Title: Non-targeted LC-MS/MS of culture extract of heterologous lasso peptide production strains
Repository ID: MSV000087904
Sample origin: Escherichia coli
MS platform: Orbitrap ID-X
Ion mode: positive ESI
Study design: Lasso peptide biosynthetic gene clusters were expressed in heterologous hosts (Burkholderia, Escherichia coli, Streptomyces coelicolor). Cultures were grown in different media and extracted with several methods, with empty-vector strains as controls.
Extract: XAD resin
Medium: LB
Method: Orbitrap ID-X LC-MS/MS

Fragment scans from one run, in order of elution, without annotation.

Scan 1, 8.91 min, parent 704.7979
Mass	relative abundance
85.0666	47
87.0392	58
87.0459	364
89.0546	166
89.0616	1000
101.0618	156
102.0697	68
103.0776	58
117.0936	50
129.0940	72
133.0762	75
133.0889	566
147.1051	69
177.1164	143

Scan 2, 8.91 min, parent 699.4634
Mass	relative abundance
85.0660	62
87.0453	380
89.0610	1000
90.0644	48
101.0612	137
102.0690	77
103.0769	48
117.0927	41
129.0930	68
131.0723	44
133.0880	571
134.0914	55
147.1040	59
177.1153	153

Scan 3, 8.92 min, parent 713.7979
Mass	relative abundance
85.0660	53
87.0453	359
87.0635	59
89.0610	1000
90.0643	45
101.0612	154
102.0690	65
103.0768	46
117.0927	42
129.0930	58
131.0724	43
133.0880	513
147.1040	61
177.1153	104

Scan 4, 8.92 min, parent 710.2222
Mass	relative abundance
85.0660	59
87.0453	379
87.0636	55
89.0610	1000
101.0612	148
102.0691	77
103.0770	54
109.0769	49
117.0928	48
129.0931	90
133.0881	566
147.1040	65
177.1153	161
191.1311	48

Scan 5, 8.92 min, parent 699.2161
Mass	relative abundance
85.0660	59
87.0453	343
87.0635	46
89.0610	1000
101.0612	133
102.0690	73
103.0768	46
117.0928	49
124.0826	42
129.0931	70
131.0723	40
133.0881	530
147.1040	58
177.1153	147

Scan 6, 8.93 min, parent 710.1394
Mass	relative abundance
85.0662	69
87.0455	378
87.0637	49
89.0611	1000
101.0614	159
102.0692	102
103.0771	63
117.0930	54
124.0827	56
129.0932	92
133.0883	583
147.1042	72
177.1155	186
191.1314	53

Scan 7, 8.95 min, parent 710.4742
Mass	relative abundance
85.0660	47
87.0453	361
89.0610	1000
90.0644	48
101.0612	166
102.0690	70
103.0770	65
117.0929	52
124.0826	45
129.0930	87
133.0881	557
147.1040	79
177.1153	182
191.1310	49

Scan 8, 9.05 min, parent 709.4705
Mass	relative abundance
85.0660	65
87.0453	386
87.0636	67
89.0610	1000
90.0644	45
101.0613	188
102.0691	80
103.0769	62
117.0928	41
129.0930	83
133.0881	583
147.1040	72
177.1154	164
191.1313	46

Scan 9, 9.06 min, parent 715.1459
Mass	relative abundance
85.0660	69
87.0453	375
87.0635	52
89.0610	1000
101.0613	178
102.0690	63
103.0770	67
109.0770	42
117.0927	47
129.0930	100
133.0881	550
147.1040	82
177.1153	151
191.1313	59

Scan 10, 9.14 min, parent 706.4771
Mass	relative abundance
87.0392	64
87.0459	367
89.0546	173
89.0616	1000
101.0619	175
102.0699	70
103.0775	72
129.0940	103
133.0764	81
133.0890	602
134.0924	59
147.1051	77
177.1164	175
191.1324	65

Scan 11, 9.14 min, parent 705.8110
Mass	relative abundance
85.0660	62
87.0453	369
87.0635	62
89.0610	1000
101.0612	162
102.0690	94
103.0769	68
109.0770	46
124.0827	61
129.0930	73
133.0880	574
147.1039	76
177.1152	165
191.1311	59

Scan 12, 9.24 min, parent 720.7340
Mass	relative abundance
85.0660	65
87.0453	376
87.0635	48
89.0610	1000
90.0644	49
101.0612	185
102.0690	86
103.0769	72
117.0927	43
129.0930	86
133.0880	577
147.1039	85
177.1152	168
191.1311	54

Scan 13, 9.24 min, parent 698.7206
Mass	relative abundance
85.0666	59
87.0391	62
87.0459	363
89.0546	166
89.0616	1000
101.0618	188
102.0698	62
103.0775	75
129.0939	88
133.0762	75
133.0889	580
147.1050	93
177.1165	169
191.1324	66

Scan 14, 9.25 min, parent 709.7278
Mass	relative abundance
85.0666	70
87.0391	58
87.0458	352
89.0546	165
89.0615	1000
101.0618	167
102.0697	70
103.0775	72
129.0939	89
133.0762	74
133.0889	550
147.1049	87
177.1164	166
191.1324	71

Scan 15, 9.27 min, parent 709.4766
Mass	relative abundance
85.0661	75
87.0454	369
87.0635	62
89.0610	1000
101.0612	167
102.0691	58
103.0769	68
117.0928	45
129.0930	86
133.0881	562
147.1040	94
177.1154	175
191.1312	65
235.1586	43

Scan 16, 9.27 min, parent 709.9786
Mass	relative abundance
85.0659	70
87.0452	346
87.0634	65
89.0608	1000
101.0611	181
102.0690	84
103.0768	78
109.0768	48
117.0926	47
129.0928	82
133.0879	564
147.1038	93
177.1150	177
191.1309	63

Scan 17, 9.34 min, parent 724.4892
Mass	relative abundance
85.0660	66
87.0453	370
87.0635	55
89.0610	1000
101.0612	195
102.0690	44
103.0770	79
109.0769	45
117.0928	47
129.0930	93
133.0881	574
147.1040	108
177.1153	144
191.1311	75

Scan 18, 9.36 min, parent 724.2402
Mass	relative abundance
85.0660	70
87.0453	335
87.0635	65
89.0610	1000
101.0612	188
102.0691	50
103.0769	67
109.0770	47
129.0930	91
133.0881	526
147.1039	104
177.1153	156
191.1311	70
235.1584	40

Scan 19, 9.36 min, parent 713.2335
Mass	relative abundance
85.0661	73
87.0454	353
87.0636	67
89.0611	1000
101.0613	183
102.0691	53
103.0770	79
109.0770	42
129.0931	81
131.0724	43
133.0881	534
147.1040	84
177.1154	136
191.1313	61

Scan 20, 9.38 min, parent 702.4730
Mass	relative abundance
85.0660	74
87.0453	372
87.0635	76
89.0610	1000
90.0643	43
101.0612	206
102.0690	63
103.0769	82
117.0927	44
129.0930	100
133.0881	541
147.1040	97
177.1154	161
191.1312	79

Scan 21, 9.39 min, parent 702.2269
Mass	relative abundance
85.0660	67
87.0453	365
87.0636	71
89.0610	1000
101.0612	187
102.0690	49
103.0769	90
109.0770	43
117.0928	50
129.0930	119
133.0881	537
147.1039	93
177.1153	176
191.1311	69

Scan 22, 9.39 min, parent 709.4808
Mass	relative abundance
85.0667	67
87.0392	59
87.0459	350
89.0547	162
89.0616	1000
101.0619	217
102.0698	61
103.0776	83
129.0940	101
133.0764	69
133.0890	539
147.1050	110
177.1165	150
191.1324	69

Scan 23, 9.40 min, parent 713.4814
Mass	relative abundance
85.0660	58
87.0453	336
87.0635	54
89.0610	1000
90.0644	52
101.0612	176
102.0690	57
103.0768	74
129.0930	82
133.0881	521
134.0915	39
147.1039	97
177.1152	151
191.1312	50

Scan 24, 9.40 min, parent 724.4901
Mass	relative abundance
85.0660	55
87.0453	357
89.0610	1000
101.0612	184
102.0690	67
103.0769	87
109.0770	45
117.0929	41
129.0930	80
133.0881	542
147.1040	86
173.1201	41
177.1153	144
191.1311	63

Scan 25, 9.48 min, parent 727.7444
Mass	relative abundance
85.0661	61
87.0454	359
89.0610	1000
101.0612	160
102.0691	98
103.0769	65
117.0929	50
124.0826	57
129.0930	78
133.0881	632
147.1040	82
177.1154	209
191.1312	59
221.1425	64

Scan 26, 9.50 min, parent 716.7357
Mass	relative abundance
85.0666	70
87.0392	52
87.0459	337
87.0641	48
89.0546	163
89.0616	1000
101.0618	195
103.0775	86
109.0778	47
129.0939	91
133.0889	567
147.1050	101
177.1164	167
191.1326	70

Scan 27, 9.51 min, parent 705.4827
Mass	relative abundance
85.0660	73
87.0453	355
87.0636	65
89.0610	1000
101.0612	200
102.0691	54
103.0769	92
109.0770	48
129.0931	95
133.0881	565
147.1040	136
173.1204	42
177.1153	173
191.1312	78

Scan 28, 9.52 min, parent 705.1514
Mass	relative abundance
85.0661	79
87.0455	370
87.0636	64
89.0611	1000
101.0614	245
102.0691	41
103.0771	112
109.0772	38
129.0932	117
133.0882	547
147.1042	152
173.1207	51
177.1155	142
191.1315	97

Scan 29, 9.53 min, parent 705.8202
Mass	relative abundance
85.0660	74
87.0453	327
87.0636	67
89.0610	1000
90.0644	49
101.0612	191
102.0690	50
103.0769	97
109.0770	48
129.0931	116
133.0881	536
147.1040	120
177.1153	154
191.1313	73

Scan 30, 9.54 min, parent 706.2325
Mass	relative abundance
85.0661	83
87.0453	356
87.0636	51
89.0610	1000
90.0644	79
101.0612	210
103.0769	115
117.0929	44
129.0930	100
133.0881	519
134.0917	59
147.1039	117
177.1152	121
191.1312	80

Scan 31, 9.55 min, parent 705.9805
Mass	relative abundance
85.0660	77
87.0454	369
87.0636	69
89.0611	1000
90.0644	64
101.0613	226
103.0769	93
109.0771	58
129.0931	106
133.0882	534
134.0914	58
147.1040	130
177.1154	138
191.1314	89

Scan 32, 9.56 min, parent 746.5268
Mass	relative abundance
85.0661	31
87.0454	53
89.0611	154
101.0614	24
103.0770	324
115.0772	31
117.0930	87
131.0725	1000
133.0882	83
175.1361	40
177.1154	23
189.1157	35
233.1795	17
247.1588	20

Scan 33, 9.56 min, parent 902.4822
Mass	relative abundance
105.0336	94
120.0809	77
143.0606	42
217.1340	118
245.1290	90
279.1712	84
303.1501	458
342.1815	33
360.1923	61
376.2242	135
402.2188	640
430.2137	306
473.2758	1000
902.4891	42

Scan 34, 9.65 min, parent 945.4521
Mass	relative abundance
133.0865	11
285.1239	31
382.1786	227
495.1379	17
495.1800	21
495.2632	1000
568.2236	19
681.3079	440
860.5728	10
861.0635	19
861.5673	13
916.0746	11
916.5846	12

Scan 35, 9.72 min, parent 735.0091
Mass	relative abundance
87.0453	302
89.0610	1000
90.0644	50
101.0613	56
102.0691	142
117.0929	80
124.0826	80
133.0881	719
134.0913	45
155.1017	108
177.1153	337
199.1289	112
221.1426	126
563.5146	81

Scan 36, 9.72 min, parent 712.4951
Mass	relative abundance
87.0453	275
89.0610	1000
91.0556	83
102.0690	152
133.0881	679
155.1017	105
176.1314	102
177.1153	354
199.1289	87
221.1426	159
332.3376	256
333.3409	607
334.3444	526
335.3474	135

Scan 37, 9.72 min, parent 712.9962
Mass	relative abundance
87.0453	286
89.0610	1000
101.0613	73
102.0691	127
124.0825	69
133.0881	665
155.1018	97
177.1153	288
199.1290	68
221.1426	118
332.3379	179
333.3408	369
334.3445	343
335.3488	100

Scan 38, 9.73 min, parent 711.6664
Mass	relative abundance
87.0441	14
89.0597	35
91.0543	115
92.0576	41
133.0860	21
240.2690	63
241.2723	65
242.2753	17
332.3316	557
333.3348	1000
334.3382	459

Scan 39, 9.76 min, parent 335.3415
Mass	relative abundance
59.0685	264
60.0657	12
60.0719	24
91.0543	701
92.0576	1000
93.0610	367
94.0644	41
241.2724	103
242.2757	293
243.2791	198
335.3415	696

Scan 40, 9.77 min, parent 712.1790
Mass	relative abundance
85.1030	90
87.0458	358
89.0546	163
89.0615	1000
101.0618	167
103.0776	94
132.1049	102
133.0762	88
133.0889	628
147.1048	86
176.1324	265
177.1163	290
213.1287	105
220.1598	146

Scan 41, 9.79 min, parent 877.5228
Mass	relative abundance
98.0601	28
120.0808	67
126.0550	27
217.1338	112
245.1287	88
278.1907	285
279.1708	80
342.1807	31
360.1913	58
376.2232	120
377.2590	270
405.2537	76
473.2747	1000
877.5281	41

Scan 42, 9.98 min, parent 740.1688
Mass	relative abundance
85.1024	156
87.0454	362
89.0611	1000
102.0691	221
117.0931	182
132.1042	186
133.0882	690
155.1017	147
176.1314	323
177.1154	444
199.1289	142
220.1586	279
221.1428	213
264.1860	158

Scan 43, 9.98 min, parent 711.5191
Mass	relative abundance
85.1025	255
87.0454	417
89.0611	1000
102.0692	216
114.0932	135
117.0929	205
124.0827	130
132.1042	338
133.0882	664
176.1314	477
177.1155	404
220.1588	449
264.1857	284
308.2133	163

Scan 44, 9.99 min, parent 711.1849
Mass	relative abundance
85.1024	198
87.0454	423
89.0610	1000
102.0691	215
117.0929	172
132.1041	272
133.0881	702
176.1313	436
177.1153	469
199.1291	142
220.1586	354
221.1436	156
264.1855	272
308.2131	181

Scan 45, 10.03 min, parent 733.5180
Mass	relative abundance
85.0659	93
87.0453	574
89.0610	1000
101.0612	132
102.0691	222
115.0772	114
117.0928	317
124.0826	159
129.0930	106
133.0881	693
146.0961	138
173.1201	116
175.1358	103
177.1152	272

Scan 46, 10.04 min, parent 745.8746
Mass	relative abundance
85.1024	398
87.0453	423
89.0610	844
114.0931	280
117.0927	238
132.1040	745
133.0879	377
176.1312	1000
177.1153	264
194.1421	343
195.0063	236
220.1585	753
264.1857	500
308.2129	330

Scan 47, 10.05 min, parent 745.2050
Mass	relative abundance
85.1023	383
87.0453	350
88.0770	250
89.0610	691
114.0931	295
117.0927	254
132.1040	597
133.0880	287
176.1311	1000
194.1421	305
195.0061	303
220.1584	828
264.1855	590
308.2129	359

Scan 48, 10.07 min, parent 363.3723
Mass	relative abundance
70.0651	32
81.0697	28
89.0597	39
91.0543	686
92.0576	827
93.0610	266
94.0641	23
105.0335	19
118.0565	20
220.8885	23
269.3033	80
270.3069	245
271.3106	185
363.3730	1000

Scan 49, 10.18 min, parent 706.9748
Mass	relative abundance
85.1024	99
87.0454	258
89.0611	1000
103.0406	198
117.0929	95
133.0882	633
144.0793	189
166.0929	156
176.1315	215
177.1154	293
188.1066	148
210.1201	178
220.1586	155
283.1806	125

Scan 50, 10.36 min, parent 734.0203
Mass	relative abundance
87.0453	279
89.0610	1000
90.0644	52
102.0691	183
117.0929	100
124.0826	94
133.0881	747
134.0915	48
146.0961	55
155.1017	130
177.1153	345
199.1288	194
221.1425	131
243.1564	49

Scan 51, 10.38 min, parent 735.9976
Mass	relative abundance
87.0453	225
89.0610	1000
117.0928	57
133.0881	620
144.0793	165
166.0929	161
177.1152	276
188.1062	116
210.1200	153
221.1424	118
283.1807	86
437.2441	51
563.5163	177
564.5184	71

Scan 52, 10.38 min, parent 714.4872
Mass	relative abundance
87.0454	210
89.0610	1000
90.0644	49
102.0691	48
117.0928	93
133.0881	676
144.0792	112
166.0928	110
177.1152	281
188.1065	149
199.1289	49
221.1426	99
232.1337	67
283.1812	105

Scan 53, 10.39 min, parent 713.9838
Mass	relative abundance
87.0453	200
89.0610	1000
102.0690	39
117.0927	73
131.0722	48
133.0881	656
144.0792	157
166.0928	135
177.1152	265
188.1064	193
210.1199	57
221.1423	116
232.1337	100
283.1810	129

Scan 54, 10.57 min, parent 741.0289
Mass	relative abundance
87.0453	251
89.0610	1000
90.0644	45
102.0691	124
117.0929	87
124.0826	75
131.0724	55
133.0881	732
134.0916	51
155.1016	101
175.0996	41
177.1153	364
221.1424	240
353.2238	63

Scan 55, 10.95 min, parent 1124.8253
Mass	relative abundance
115.0682	47
115.0762	201
117.0918	332
143.1077	73
161.1186	1000
175.1341	144
219.1609	358
233.1770	175
265.7531	43
277.2056	122
291.2182	57
335.2487	50
597.1739	51
1124.8290	274

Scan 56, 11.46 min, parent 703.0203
Mass	relative abundance
87.0453	104
89.0610	1000
90.0643	43
117.0929	58
131.0724	29
133.0881	845
134.0915	59
177.1152	93
191.1312	63
221.1426	21
233.1790	31
249.1739	28
503.3167	137
504.3202	40

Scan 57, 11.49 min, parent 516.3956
Mass	relative abundance
89.0596	44
133.0857	19
134.8301	13
460.2897	29
516.3975	1000

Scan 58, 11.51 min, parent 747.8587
Mass	relative abundance
87.0453	198
89.0610	1000
90.0644	79
102.0690	79
117.0928	89
124.0825	68
131.0724	41
133.0881	691
134.0915	71
155.1017	66
177.1152	281
199.1287	100
221.1424	116
548.3467	68

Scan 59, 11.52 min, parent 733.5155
Mass	relative abundance
87.0453	203
89.0610	1000
90.0644	71
102.0691	96
117.0928	125
124.0826	58
131.0722	49
133.0881	688
134.0914	92
155.1017	91
177.1153	299
199.1288	93
221.1425	138
548.3469	68

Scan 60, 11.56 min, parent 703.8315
Mass	relative abundance
87.0452	189
89.0609	1000
90.0643	90
102.0690	70
117.0927	80
124.0825	49
133.0880	683
134.0913	72
155.1016	62
177.1152	255
199.1286	68
221.1423	119
503.3162	54
504.3192	99

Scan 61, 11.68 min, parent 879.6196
Mass	relative abundance
117.0907	100
131.0700	78
133.0859	1000
134.0896	140
165.0892	152
167.1043	144
177.1126	226
193.9301	72
309.2046	392
334.1621	70
343.1367	99
451.3050	610
680.4117	186
831.3828	77

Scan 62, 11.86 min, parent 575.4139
Mass	relative abundance
89.0603	15
263.7326	11
575.4063	1000

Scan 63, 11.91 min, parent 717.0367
Mass	relative abundance
87.0459	135
89.0546	162
89.0616	1000
101.0618	115
103.0688	66
103.0775	439
115.0779	76
117.0936	190
133.0889	609
161.1210	172
175.1371	67
177.1165	141
233.1807	84
503.3191	218

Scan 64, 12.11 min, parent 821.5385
Mass	relative abundance
89.0597	60
111.0417	40
133.0860	48
165.0889	139
177.1123	17
253.1415	407
395.2415	1000
537.3401	768
636.3864	11
679.4388	511
821.5472	90

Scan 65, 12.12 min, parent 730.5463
Mass	relative abundance
89.0610	74
97.1026	272
99.1182	31
115.1135	519
125.0980	1000
127.1139	87
133.0880	39
143.1090	485
229.2203	30
267.2006	60
269.2166	57
409.3032	45
411.3193	106
427.3150	18

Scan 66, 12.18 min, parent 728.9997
Mass	relative abundance
85.1021	152
87.0453	197
89.0610	1000
95.0863	113
97.1025	126
117.0927	225
125.0973	124
133.0880	373
177.1151	204
195.0050	119
221.1940	241
249.1908	214
267.2005	465
285.2816	121

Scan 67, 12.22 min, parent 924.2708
Mass	relative abundance
149.0446	133
167.0555	56
223.0637	163
225.0429	113
268.9787	153
281.0514	186
285.0102	381
299.0620	417
341.0181	180
355.0699	1000
359.0283	491
371.1012	298
429.0895	330
445.1213	86

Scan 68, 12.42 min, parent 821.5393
Mass	relative abundance
89.0595	260
133.0857	247
165.0884	35
177.1124	61
221.1377	32
253.1414	81
263.1983	887
307.1472	30
307.1884	1000
395.2412	193
537.3397	907
636.3885	45
679.4382	588
821.5430	157

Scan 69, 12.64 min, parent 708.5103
Mass	relative abundance
87.0453	137
89.0610	895
117.0928	206
133.0880	529
177.1152	120
327.2081	132
383.1484	89
439.2126	399
495.2754	1000
551.3394	539
551.5135	79
607.4037	443
663.4669	337
708.5078	588

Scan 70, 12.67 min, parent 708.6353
Mass	relative abundance
85.1023	82
87.0452	178
89.0608	1000
117.0926	256
133.0879	551
177.1152	137
327.2070	126
383.1485	103
439.2122	336
495.2748	881
551.3395	490
551.5140	72
607.4026	413
663.4651	324

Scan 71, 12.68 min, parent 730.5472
Mass	relative abundance
87.0454	277
89.0611	825
97.1027	194
123.1188	336
125.0982	432
133.0882	511
143.1089	338
193.1987	357
203.1831	316
221.1946	953
239.2052	748
249.1897	472
267.2010	1000
285.2126	227

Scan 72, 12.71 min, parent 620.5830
Mass	relative abundance
85.1010	19
87.0438	50
89.0594	809
107.0702	16
117.0909	30
133.0857	544
151.0962	58
177.1123	82
195.1225	71
239.1492	1000
421.3528	25
620.5790	36

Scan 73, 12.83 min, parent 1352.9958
Mass	relative abundance
157.1236	1000
175.1335	89
207.7660	46
215.1648	76
221.0855	61
231.8177	48
233.1767	113
293.7228	51
374.3926	63
408.4588	63
559.5231	272
560.5265	118
1353.0022	286

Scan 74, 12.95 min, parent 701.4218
Mass	relative abundance
89.0597	33
97.1012	28
105.0004	86
106.9963	31
115.1119	36
125.0961	62
126.0996	15
133.0236	650
133.0861	23
143.1065	33
187.0707	500
275.1235	1000
417.2225	576
559.3181	30

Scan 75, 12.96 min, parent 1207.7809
Mass	relative abundance
187.0704	758
189.0860	516
331.1850	183
351.1517	173
353.1671	866
355.1828	348
473.2845	31
495.2663	299
497.2818	574
637.3643	46
639.3802	877
781.4782	950
923.5761	1000
1065.6729	181

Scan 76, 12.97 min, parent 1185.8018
Mass	relative abundance
114.9919	10
120.9913	11
187.0706	381
189.0861	849
283.6867	16
309.2050	31
331.1481	16
331.1860	1000
451.3051	80
473.2850	582
593.4033	74
614.0516	17
615.3831	91
1134.0415	19

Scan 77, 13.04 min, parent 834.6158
Mass	relative abundance
89.0602	1000
101.0600	50
117.0916	46
131.0713	76
133.0869	868
175.0981	61
177.1136	211
221.1407	65
226.9540	28
265.1657	41
281.0101	24
353.2226	30
635.3918	260
699.3412	28

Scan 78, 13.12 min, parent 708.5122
Mass	relative abundance
89.0609	18
327.0843	19
383.1487	94
439.2122	369
495.1493	29
495.1890	36
495.2754	1000
551.1873	14
551.2354	17
551.3395	593
607.2866	15
607.4033	467
663.4668	370
708.5117	33

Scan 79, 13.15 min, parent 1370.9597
Mass	relative abundance
327.0779	25
383.1416	53
439.2037	244
495.2658	880
551.3285	631
607.3911	621
663.4534	1000
708.5113	152

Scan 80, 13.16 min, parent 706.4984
Mass	relative abundance
89.0610	32
99.0819	36
115.0770	63
117.0928	35
157.1248	75
233.1793	27
383.1483	99
439.2125	389
495.1494	28
495.1888	37
495.2754	1000
551.3395	563
607.4034	425
663.4667	293

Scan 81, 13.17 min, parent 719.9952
Mass	relative abundance
87.0454	161
89.0609	1000
90.0642	57
95.0865	87
99.0817	55
133.0881	558
177.1147	105
221.1425	49
329.8179	51
473.0241	52
563.5148	348
604.3480	55
698.4725	71
698.9815	287

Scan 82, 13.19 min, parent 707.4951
Mass	relative abundance
89.0610	55
115.0771	45
117.0928	52
383.1500	45
439.2128	170
440.2154	172
495.2754	340
496.2786	546
551.3397	148
552.3428	315
607.4037	104
608.4068	354
664.4701	253
707.5046	1000

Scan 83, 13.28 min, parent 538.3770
Mass	relative abundance
87.0442	19
89.0593	82
103.8711	13
133.0856	55
177.1126	19
254.2478	15
255.2517	20
281.2957	321
282.2800	789
283.2831	1000
299.3064	314
300.3096	314
327.2001	23
538.3770	197

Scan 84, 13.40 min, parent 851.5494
Mass	relative abundance
141.0520	152
283.1520	1000
425.2520	907
567.3508	592
709.4488	397
851.5495	84

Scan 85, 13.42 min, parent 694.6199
Mass	relative abundance
87.0438	48
89.0594	1000
117.0905	27
133.0857	609
151.0966	18
177.1122	114
195.1226	29
221.1372	25
239.1486	60
283.1756	56
327.2017	592
327.2474	17
463.9958	12
694.6194	82

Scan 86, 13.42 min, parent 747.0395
Mass	relative abundance
87.0454	123
89.0610	1000
99.0820	35
115.0771	46
125.0980	47
131.0726	34
133.0881	654
134.0915	33
157.1251	58
177.1153	131
195.0066	49
221.1425	37
547.3440	169
548.3460	44

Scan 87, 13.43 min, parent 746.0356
Mass	relative abundance
87.0453	155
89.0610	1000
97.0662	45
99.0819	143
115.0771	156
131.0724	44
133.0881	678
157.1249	257
177.1153	155
195.0063	222
221.1427	45
371.2467	76
429.2916	82
547.3436	226

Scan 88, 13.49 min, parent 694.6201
Mass	relative abundance
87.0437	50
89.0594	1000
117.0912	21
133.0857	643
151.0966	13
177.1120	139
195.1223	29
221.1387	33
239.1488	46
283.1752	63
327.1548	13
327.2017	720
327.2469	24
694.6201	99

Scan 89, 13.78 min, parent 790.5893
Mass	relative abundance
87.0433	157
89.0589	1000
117.0902	35
131.0694	52
133.0850	902
175.0958	47
177.1113	207
221.1376	68
265.1636	28
283.1744	28
309.1907	29
371.2277	22
547.3323	24
591.3585	328

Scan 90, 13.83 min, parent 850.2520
Mass	relative abundance
223.0639	221
281.0519	196
285.0103	421
286.0106	194
299.0621	395
300.0629	203
355.0699	1000
356.0705	771
359.0285	356
360.0285	248
371.1015	276
372.1028	214
429.0895	190
430.0898	200

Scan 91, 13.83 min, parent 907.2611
Mass	relative abundance
149.0453	469
221.0854	551
225.0441	419
239.0959	438
285.0113	318
299.0637	583
300.0643	287
341.0197	326
355.0716	1000
356.0724	562
359.0301	689
360.0307	433
429.0913	649
430.0926	597
